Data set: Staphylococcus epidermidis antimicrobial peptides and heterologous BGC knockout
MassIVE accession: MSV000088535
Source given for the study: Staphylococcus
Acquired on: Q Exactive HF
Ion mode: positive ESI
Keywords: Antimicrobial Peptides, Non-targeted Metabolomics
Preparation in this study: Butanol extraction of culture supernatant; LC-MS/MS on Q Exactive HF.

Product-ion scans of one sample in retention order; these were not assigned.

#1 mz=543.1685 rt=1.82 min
Product m/z,relative abundance
70.066,4.2
216.921,6.1
216.948,18.6
271.055,3.6
299.048,16.1
300.052,5.7
303.330,7.0
317.059,100.0
318.060,9.1
543.176,6.6

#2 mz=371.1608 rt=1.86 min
Product m/z,relative abundance
130.065,9.0
200.250,3.3
219.094,13.9
241.098,11.0
293.022,3.3
297.089,5.1
315.064,3.7
343.075,10.9
353.149,5.9
371.160,100.0

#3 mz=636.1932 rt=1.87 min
Product m/z,relative abundance
130.065,6.2
133.104,5.0
235.020,11.8
302.150,9.0
303.342,7.8
343.076,18.1
346.066,6.4
364.077,46.1
382.088,100.0
392.074,14.3

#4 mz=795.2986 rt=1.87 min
Product m/z,relative abundance
58.940,5.4
145.106,5.3
271.075,6.0
303.308,7.2
303.344,12.4
343.077,100.0
569.190,29.2

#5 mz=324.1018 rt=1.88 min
Product m/z,relative abundance
136.061,2.7
154.018,2.2
283.076,7.2
301.086,100.0
319.097,42.3

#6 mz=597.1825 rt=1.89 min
Product m/z,relative abundance
325.067,3.1
343.077,100.0
353.061,16.4
371.072,3.5
569.188,10.4

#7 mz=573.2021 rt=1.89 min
Product m/z,relative abundance
218.217,14.7
283.077,7.7
301.086,100.0
303.328,3.2
319.096,50.8
329.081,32.6
345.078,3.9
347.092,10.6
441.276,2.9
573.201,3.4

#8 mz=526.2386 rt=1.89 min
Product m/z,relative abundance
204.075,4.6
230.090,4.6
246.122,9.4
275.112,23.2
343.174,8.7
388.196,20.3
438.174,7.7
481.217,26.9
483.196,7.2
526.239,100.0

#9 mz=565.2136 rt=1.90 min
Product m/z,relative abundance
301.085,7.5
319.097,3.2
325.066,2.3
339.059,2.0
343.077,100.0
353.062,15.2
371.072,2.9
537.219,18.2

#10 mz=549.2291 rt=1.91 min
Product m/z,relative abundance
216.901,7.3
305.108,4.8
323.118,10.4
341.081,17.1
457.223,6.0
485.213,14.5
503.223,8.0
513.209,6.2
531.219,25.1
549.229,100.0

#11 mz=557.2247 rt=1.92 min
Product m/z,relative abundance
173.850,4.3
219.091,12.4
219.116,7.8
220.887,4.5
285.109,4.3
303.119,74.7
303.334,4.4
313.104,100.0
321.128,17.1
331.113,31.3

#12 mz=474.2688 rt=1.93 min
Product m/z,relative abundance
250.151,3.3
253.981,3.4
288.062,3.1
303.322,6.1
356.069,10.3
410.293,3.5
474.269,100.0

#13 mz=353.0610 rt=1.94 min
Product m/z,relative abundance
86.097,4.5
91.055,5.2
211.123,3.6
239.129,8.0
288.070,4.0
295.077,3.8
303.336,4.3
325.069,18.7
343.077,100.0
353.060,5.6

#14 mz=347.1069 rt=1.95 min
Product m/z,relative abundance
139.084,24.8
196.094,7.4
217.044,5.4
219.104,6.5
258.058,5.4
303.079,2.6
303.336,2.3
319.074,70.3
329.096,3.7
347.107,100.0

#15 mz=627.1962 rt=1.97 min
Product m/z,relative abundance
206.035,9.4
216.895,43.1
289.073,45.5
303.322,17.0
388.069,11.8
441.130,33.9
524.168,24.7
544.162,45.6
569.315,13.9
627.194,100.0

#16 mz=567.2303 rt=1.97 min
Product m/z,relative abundance
135.961,3.4
216.895,17.5
216.921,6.6
284.077,5.9
303.316,3.2
345.043,4.3
345.093,100.0
355.076,3.8
363.991,3.5
539.234,22.7

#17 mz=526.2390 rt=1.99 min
Product m/z,relative abundance
230.090,5.7
246.122,8.4
259.081,4.8
275.111,24.4
343.174,8.4
388.196,20.9
438.174,8.3
481.218,27.5
483.193,8.5
526.239,100.0

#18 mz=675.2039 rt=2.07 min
Product m/z,relative abundance
61.959,3.5
104.880,2.8
198.968,3.1
228.014,3.8
235.020,13.5
246.012,2.8
247.825,2.9
364.077,53.6
382.088,100.0
392.073,26.5

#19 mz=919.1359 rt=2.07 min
Product m/z,relative abundance
219.076,3.1
219.099,3.1
342.990,19.9
361.000,14.4
385.000,2.8
421.001,2.6
594.026,16.5
595.031,100.0
637.035,2.6
757.072,2.2

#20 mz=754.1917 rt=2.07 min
Product m/z,relative abundance
303.310,11.5
303.350,10.0
322.086,8.1
327.015,8.0
340.097,100.0
345.028,69.6
358.107,28.2
363.037,17.3
592.140,58.0
754.195,11.0

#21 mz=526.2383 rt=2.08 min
Product m/z,relative abundance
230.091,4.7
246.122,5.6
275.112,22.3
340.995,9.4
343.177,7.7
388.196,18.5
438.176,6.8
481.218,24.3
483.198,5.0
526.238,100.0

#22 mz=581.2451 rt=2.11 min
Product m/z,relative abundance
51.834,6.2
54.803,6.6
93.412,5.5
98.365,6.1
191.388,6.2
219.095,27.9
345.093,100.0
553.251,30.1

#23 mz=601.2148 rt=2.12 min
Product m/z,relative abundance
85.089,3.5
145.018,3.9
219.080,7.2
219.105,10.5
267.244,3.9
284.077,5.5
303.327,5.9
345.093,100.0
472.498,3.8
573.215,15.0

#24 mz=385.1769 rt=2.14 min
Product m/z,relative abundance
59.959,4.0
251.931,6.7
255.114,16.1
303.337,8.3
311.102,7.4
385.177,100.0

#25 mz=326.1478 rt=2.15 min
Product m/z,relative abundance
136.062,7.0
187.003,3.2
219.082,9.1
260.047,4.6
285.092,7.3
303.102,100.0
303.141,6.3
303.338,3.3
321.112,43.0
326.149,75.0

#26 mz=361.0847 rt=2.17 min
Product m/z,relative abundance
52.952,3.0
158.952,2.8
161.843,3.1
219.089,12.8
272.072,7.9
313.156,3.4
315.082,6.8
333.090,100.0

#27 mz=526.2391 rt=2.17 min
Product m/z,relative abundance
70.066,5.9
230.090,5.3
246.122,7.6
275.112,21.8
343.173,6.7
388.197,20.1
438.173,7.3
481.218,28.8
483.195,7.5
526.238,100.0

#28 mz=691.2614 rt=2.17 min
Product m/z,relative abundance
59.013,5.5
91.055,5.8
94.896,6.3
219.081,15.5
284.076,7.9
303.323,5.6
327.085,6.7
334.973,6.7
345.093,100.0
463.136,18.3

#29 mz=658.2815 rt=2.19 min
Product m/z,relative abundance
275.112,32.5
343.176,11.2
388.196,47.9
466.208,11.6
481.218,11.8
483.197,17.6
510.220,39.3
526.241,58.4
568.249,19.9
658.280,100.0

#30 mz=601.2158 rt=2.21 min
Product m/z,relative abundance
219.093,11.5
250.155,2.9
284.076,5.3
303.337,3.9
345.045,3.8
345.093,100.0
345.142,5.9
373.094,3.5
542.910,3.3
573.216,11.7

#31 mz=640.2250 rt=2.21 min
Product m/z,relative abundance
115.132,5.9
130.065,13.4
175.969,5.7
205.872,5.8
218.994,20.4
345.093,14.0
366.093,28.8
384.104,100.0
394.084,8.7
594.221,7.7

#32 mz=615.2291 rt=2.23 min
Product m/z,relative abundance
280.081,4.2
284.076,9.0
298.091,10.4
303.328,4.2
345.045,4.1
345.092,98.4
355.072,4.4
359.108,100.0
369.094,5.2
587.233,31.2

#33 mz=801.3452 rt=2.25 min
Product m/z,relative abundance
217.122,19.2
266.065,2.8
284.076,8.2
303.316,5.8
303.351,3.1
344.098,3.9
345.093,100.0
437.424,3.0
573.219,25.9
644.078,2.9

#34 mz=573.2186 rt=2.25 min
Product m/z,relative abundance
196.924,4.0
219.085,12.4
219.110,6.0
284.077,6.3
289.031,3.9
289.896,3.9
319.071,4.7
345.092,100.0
345.137,6.7
573.217,19.9

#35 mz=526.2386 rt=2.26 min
Product m/z,relative abundance
230.090,4.6
246.121,7.8
259.080,4.4
275.112,24.2
343.174,7.5
388.195,22.0
438.174,7.8
481.217,26.1
483.197,7.3
526.239,100.0

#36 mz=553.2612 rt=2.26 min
Product m/z,relative abundance
218.938,8.8
218.962,8.9
303.351,4.9
343.095,14.6
345.092,32.5
374.755,5.1
401.144,7.7
517.239,6.3
535.249,16.3
553.259,100.0

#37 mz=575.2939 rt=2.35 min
Product m/z,relative abundance
98.097,11.9
181.098,15.1
207.113,29.8
208.108,19.9
224.139,100.0
236.103,8.7
295.176,46.8
333.092,6.4
349.223,9.7
557.187,7.7

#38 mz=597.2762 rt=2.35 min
Product m/z,relative abundance
250.079,3.2
275.111,32.4
303.339,2.4
317.158,62.4
360.109,2.5
361.106,6.5
388.195,2.4
552.255,21.3
569.268,2.5
597.276,100.0

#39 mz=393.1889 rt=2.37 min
Product m/z,relative abundance
162.038,20.8
178.032,49.7
179.040,48.8
186.038,9.4
204.047,7.7
302.994,11.3
303.335,8.9
314.993,32.2
333.004,7.3
393.190,100.0

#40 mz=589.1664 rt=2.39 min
Product m/z,relative abundance
86.097,5.8
219.277,15.1
307.008,24.5
335.001,8.3
337.018,16.8
353.014,100.0
362.999,37.2
381.008,42.9
381.152,6.3
561.170,22.5

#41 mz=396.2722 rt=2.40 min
Product m/z,relative abundance
219.090,10.6
240.055,3.5
249.992,4.0
255.911,3.7
278.316,3.5
312.983,3.5
326.996,3.8
368.078,4.4
373.104,13.1
396.272,100.0

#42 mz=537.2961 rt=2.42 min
Product m/z,relative abundance
70.066,9.1
84.960,79.8
102.971,10.2
219.111,11.7
283.132,28.8
301.143,57.9
311.128,9.5
319.154,38.7
329.138,100.0
347.148,48.0

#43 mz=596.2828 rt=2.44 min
Product m/z,relative abundance
275.112,23.7
316.162,21.1
343.173,12.4
359.108,32.6
360.111,40.5
388.195,50.5
438.176,12.8
483.196,19.8
568.270,12.2
596.280,100.0

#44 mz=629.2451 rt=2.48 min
Product m/z,relative abundance
216.937,11.6
298.091,10.2
302.035,2.8
303.334,4.0
358.113,2.4
359.108,100.0
369.092,4.0
375.082,5.3
393.093,11.5
601.247,18.2

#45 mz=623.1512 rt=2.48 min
Product m/z,relative abundance
217.028,33.2
303.338,8.4
307.007,19.9
335.003,12.4
337.017,23.5
353.014,100.0
359.109,50.0
362.998,27.0
381.008,46.0
595.153,21.0

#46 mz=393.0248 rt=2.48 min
Product m/z,relative abundance
162.038,16.0
178.032,58.9
179.040,76.4
186.037,16.5
204.047,10.8
219.106,20.3
302.994,12.5
314.993,52.9
333.005,13.9
393.026,100.0

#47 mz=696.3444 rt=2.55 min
Product m/z,relative abundance
217.793,16.9
246.120,3.8
275.112,4.7
303.327,6.0
317.157,3.6
374.181,24.5
383.696,3.9
416.227,99.2
651.318,11.1
696.343,100.0

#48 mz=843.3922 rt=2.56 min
Product m/z,relative abundance
280.083,3.1
286.090,2.1
298.092,12.3
304.102,2.4
358.111,2.8
359.108,100.0
601.250,32.0

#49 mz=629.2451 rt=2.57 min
Product m/z,relative abundance
280.081,2.3
298.092,10.3
359.108,100.0
369.092,3.9
387.103,3.5
601.250,16.5

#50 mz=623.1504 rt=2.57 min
Product m/z,relative abundance
255.066,4.1
298.091,4.0
307.007,24.5
335.003,9.8
337.019,22.7
353.014,100.0
359.108,35.2
362.999,34.3
381.008,47.4
595.154,20.2

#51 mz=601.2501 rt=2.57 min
Product m/z,relative abundance
120.081,4.2
218.817,3.5
219.099,13.4
219.121,4.1
298.092,15.2
303.342,4.7
346.961,3.7
359.108,100.0
441.201,3.6
601.247,22.7

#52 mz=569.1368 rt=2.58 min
Product m/z,relative abundance
272.074,9.9
276.016,4.2
303.315,6.1
303.347,3.7
315.081,7.4
333.090,100.0
333.135,3.6
345.028,30.1
363.040,9.1
569.143,16.2

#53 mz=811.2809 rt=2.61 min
Product m/z,relative abundance
217.174,17.6
245.090,6.5
308.080,5.9
429.139,6.9
454.170,50.5
472.137,6.6
722.234,7.3
766.261,11.2
767.250,19.6
811.281,100.0

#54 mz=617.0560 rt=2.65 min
Product m/z,relative abundance
52.911,5.2
303.310,8.2
307.009,28.1
308.970,5.3
337.018,19.2
341.050,6.7
353.014,100.0
362.998,26.5
381.009,46.9
382.737,5.9

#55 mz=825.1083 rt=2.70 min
Product m/z,relative abundance
212.833,3.5
219.100,8.7
307.007,44.3
335.004,7.0
338.123,3.4
353.014,40.9
571.052,14.6
588.070,3.7
589.061,100.0
797.820,3.8

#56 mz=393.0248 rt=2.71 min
Product m/z,relative abundance
162.037,15.6
178.032,62.3
179.040,65.3
186.037,15.3
216.988,10.3
275.055,19.2
302.995,13.9
314.993,37.3
333.005,11.5
393.026,100.0

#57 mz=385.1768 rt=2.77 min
Product m/z,relative abundance
255.114,11.4
311.102,3.5
313.987,2.4
329.011,3.8
341.010,3.9
342.990,9.8
357.006,16.1
361.000,10.9
367.165,5.5
385.177,100.0

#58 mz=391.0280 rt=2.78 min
Product m/z,relative abundance
162.037,28.3
178.032,48.8
179.040,100.0
186.037,22.8
258.013,35.4
283.021,21.2
295.022,29.5
312.996,54.1
368.078,39.4
391.027,80.2

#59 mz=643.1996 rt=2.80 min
Product m/z,relative abundance
238.045,5.5
258.010,4.8
275.011,13.4
276.018,28.1
277.021,3.9
303.329,6.0
349.066,4.8
350.071,4.0
367.074,100.0
368.078,12.7

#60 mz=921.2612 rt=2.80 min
Product m/z,relative abundance
303.319,6.5
350.998,85.8
445.016,58.4
536.067,12.1
550.047,16.3
554.080,7.2
568.058,6.4
599.130,6.3
627.122,27.3
645.135,100.0

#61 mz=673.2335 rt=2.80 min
Product m/z,relative abundance
187.003,2.3
260.047,11.3
333.091,31.1
345.029,4.6
351.101,100.0
369.112,4.9
379.097,12.6
443.275,2.1

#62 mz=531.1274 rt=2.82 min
Product m/z,relative abundance
113.021,11.2
263.059,4.5
285.040,13.5
321.016,4.0
339.028,4.3
399.084,5.6
411.080,5.2
423.083,4.4
441.095,100.0
531.128,41.3

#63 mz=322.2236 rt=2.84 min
Product m/z,relative abundance
136.062,100.0
290.197,10.4
322.224,19.1

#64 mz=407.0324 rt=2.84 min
Product m/z,relative abundance
216.878,22.3
216.903,11.7
231.973,6.5
303.324,8.7
324.980,10.3
342.990,100.0
350.997,9.4
361.000,77.1
364.987,6.9
366.006,18.5

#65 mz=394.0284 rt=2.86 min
Product m/z,relative abundance
162.037,19.5
163.040,23.6
178.032,21.0
179.039,76.0
180.043,83.5
187.040,21.3
303.997,22.1
315.997,80.7
334.007,14.4
394.028,100.0

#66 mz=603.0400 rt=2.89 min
Product m/z,relative abundance
219.102,24.1
350.998,19.8
558.095,5.4
603.040,100.0

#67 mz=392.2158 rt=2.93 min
Product m/z,relative abundance
219.093,10.4
259.017,4.2
345.031,4.3
346.029,6.5
350.998,25.3
374.863,3.1
392.215,100.0

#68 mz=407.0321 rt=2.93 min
Product m/z,relative abundance
64.885,4.5
150.023,4.9
215.884,4.2
260.075,8.5
303.327,10.7
324.981,6.4
342.990,100.0
350.999,6.9
361.000,79.2
366.005,28.0

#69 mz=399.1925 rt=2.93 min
Product m/z,relative abundance
136.062,6.0
203.005,3.7
217.794,17.8
255.114,16.4
303.330,6.0
311.102,6.2
315.136,3.5
316.921,3.6
381.182,5.1
399.191,100.0

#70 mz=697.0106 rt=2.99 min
Product m/z,relative abundance
65.965,5.6
70.066,6.6
218.192,27.6
263.899,6.5
303.333,11.4
305.783,7.2
336.319,6.7
349.007,8.6
350.998,100.0
368.962,15.8

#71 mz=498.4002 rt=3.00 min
Product m/z,relative abundance
57.071,6.3
59.050,14.1
74.097,100.0
76.002,4.3
117.091,4.8
218.139,21.5
355.666,4.9

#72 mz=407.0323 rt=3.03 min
Product m/z,relative abundance
150.023,5.0
217.820,6.5
217.845,10.7
303.321,4.4
342.990,100.0
350.996,4.6
352.987,5.7
361.000,84.4
364.991,4.9
366.005,22.2

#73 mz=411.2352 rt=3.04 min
Product m/z,relative abundance
148.121,4.2
219.090,12.8
266.130,7.5
303.337,5.2
325.987,7.0
327.078,7.0
343.998,11.1
351.214,19.7
364.998,11.6
411.235,100.0

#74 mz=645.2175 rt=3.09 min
Product m/z,relative abundance
64.087,4.9
218.225,12.8
218.251,7.4
232.107,4.7
255.063,7.3
303.329,5.3
350.998,100.0
527.120,26.4
591.176,5.4
609.187,8.2

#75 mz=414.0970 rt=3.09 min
Product m/z,relative abundance
193.133,14.1
219.080,14.3
219.105,18.6
221.129,24.0
278.045,9.4
296.055,10.8
368.095,9.2
372.086,55.1
386.104,20.8
414.096,100.0

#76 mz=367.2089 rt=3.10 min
Product m/z,relative abundance
59.050,3.2
217.804,1.5
269.106,0.9
279.156,2.8
342.990,2.2
343.993,15.7
349.202,2.0
361.001,1.1
362.003,11.8
367.209,100.0

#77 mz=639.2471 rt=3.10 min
Product m/z,relative abundance
86.097,16.1
219.081,12.1
219.105,12.1
229.075,22.1
247.085,10.9
269.105,40.4
333.174,24.9
351.185,39.2
369.194,100.0
387.205,31.8

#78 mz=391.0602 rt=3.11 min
Product m/z,relative abundance
178.032,5.6
179.039,15.8
219.092,12.1
227.163,7.6
303.328,4.8
312.997,11.1
327.018,12.0
345.028,100.0
363.039,22.4
368.041,4.3

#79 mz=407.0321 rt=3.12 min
Product m/z,relative abundance
218.108,10.6
303.334,3.4
324.982,6.1
342.990,100.0
350.998,3.9
352.985,5.4
361.001,73.1
361.051,3.7
364.986,3.7
366.007,22.9

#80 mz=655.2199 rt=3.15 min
Product m/z,relative abundance
229.053,15.6
245.047,59.2
255.067,8.9
257.083,9.4
267.068,100.0
285.079,55.9
342.992,12.5
349.146,47.3
360.998,11.0
367.157,30.8

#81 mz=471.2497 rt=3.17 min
Product m/z,relative abundance
117.980,4.3
139.083,3.9
182.959,4.4
184.213,3.8
219.093,17.5
341.185,12.2
357.094,4.7
453.239,4.3
471.250,100.0

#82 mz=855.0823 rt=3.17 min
Product m/z,relative abundance
217.158,34.9
303.339,9.4
341.668,4.3
480.131,4.7
515.999,5.5
555.003,5.3
618.022,31.0
855.082,100.0

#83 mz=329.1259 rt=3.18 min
Product m/z,relative abundance
107.050,6.5
181.170,24.4
205.050,7.9
215.155,19.9
216.982,20.7
217.008,16.5
283.225,19.3
303.313,6.4
303.345,7.7
329.128,100.0

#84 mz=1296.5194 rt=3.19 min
Product m/z,relative abundance
453.187,14.7
481.217,15.0
750.237,6.6
766.275,11.3
794.267,11.8
810.299,12.1
1029.355,6.5
1045.401,5.6
1252.494,5.9
1296.521,100.0

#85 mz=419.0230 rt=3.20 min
Product m/z,relative abundance
148.022,84.7
164.016,52.8
172.021,45.3
189.048,44.6
190.032,33.7
199.033,16.4
219.998,33.7
286.980,37.7
298.981,100.0
419.021,15.8

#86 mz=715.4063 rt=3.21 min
Product m/z,relative abundance
229.052,11.6
245.047,52.3
267.067,100.0
283.061,11.8
285.077,38.5
345.028,9.4
349.147,36.3
350.997,9.7
367.157,30.0
603.039,71.4

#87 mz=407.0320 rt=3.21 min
Product m/z,relative abundance
150.023,3.6
264.085,2.8
303.324,3.9
324.978,7.5
342.990,100.0
343.040,2.9
352.986,4.9
361.000,77.2
364.987,3.8
366.007,18.7

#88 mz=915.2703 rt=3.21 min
Product m/z,relative abundance
303.322,9.2
350.003,3.3
350.998,100.0
487.086,17.2
505.098,4.3
526.106,3.1
527.118,33.3
603.039,37.3
609.193,12.1
627.204,4.0

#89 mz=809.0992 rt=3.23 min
Product m/z,relative abundance
219.081,11.1
219.103,5.3
303.341,3.3
349.002,4.6
350.998,100.0
368.964,16.1
393.009,5.6
463.085,12.8
587.036,4.1
636.987,12.6

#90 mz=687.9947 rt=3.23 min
Product m/z,relative abundance
254.056,9.0
341.987,5.3
342.991,28.0
359.993,7.3
361.000,17.5
377.959,100.0
383.993,29.9
402.003,12.3

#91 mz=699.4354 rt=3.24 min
Product m/z,relative abundance
229.075,11.9
247.086,6.0
251.094,4.7
269.106,20.6
287.118,4.2
333.173,14.7
350.997,11.6
351.185,18.1
369.195,100.0
387.205,19.7

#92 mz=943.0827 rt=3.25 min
Product m/z,relative abundance
138.834,2.5
219.074,6.5
219.098,5.2
303.333,4.1
309.009,6.2
327.017,10.3
345.028,100.0
363.038,24.8
368.045,3.9
579.059,7.7

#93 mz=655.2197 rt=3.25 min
Product m/z,relative abundance
229.052,16.3
245.047,53.2
257.084,9.9
267.068,100.0
271.062,6.6
285.078,40.9
342.988,8.5
349.146,36.9
361.000,9.4
367.157,27.4

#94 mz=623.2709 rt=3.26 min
Product m/z,relative abundance
213.097,21.3
219.090,22.2
231.107,17.4
243.144,24.8
253.128,41.8
271.139,30.9
317.197,25.3
335.207,85.8
353.217,100.0
371.226,23.5

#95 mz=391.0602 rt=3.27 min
Product m/z,relative abundance
219.073,7.8
219.097,7.7
258.014,9.3
259.021,6.5
283.019,5.0
295.022,6.5
327.019,7.7
345.029,100.0
349.088,14.9
363.038,28.1

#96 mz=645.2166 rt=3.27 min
Product m/z,relative abundance
218.110,9.6
255.065,11.9
303.321,2.4
350.998,100.0
351.048,3.2
352.995,2.6
487.086,3.3
527.116,22.5
591.183,3.7
609.194,5.3

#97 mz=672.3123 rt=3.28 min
Product m/z,relative abundance
217.200,34.2
275.112,17.0
303.316,9.7
343.174,11.4
388.195,56.5
392.195,16.7
438.175,14.0
483.197,21.1
510.218,14.2
672.313,100.0

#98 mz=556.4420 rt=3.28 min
Product m/z,relative abundance
57.071,8.8
59.050,15.3
74.097,100.0
219.096,12.2

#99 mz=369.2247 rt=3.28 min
Product m/z,relative abundance
213.080,14.8
229.075,58.7
241.112,20.3
247.086,26.5
251.096,19.1
269.106,100.0
287.117,20.2
327.078,19.9
333.173,65.5
351.183,76.9

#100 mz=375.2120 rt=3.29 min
Product m/z,relative abundance
116.967,3.9
223.044,3.6
235.045,3.6
241.055,6.9
253.055,16.6
261.061,6.4
279.071,11.3
329.050,7.6
352.000,5.9
375.213,100.0
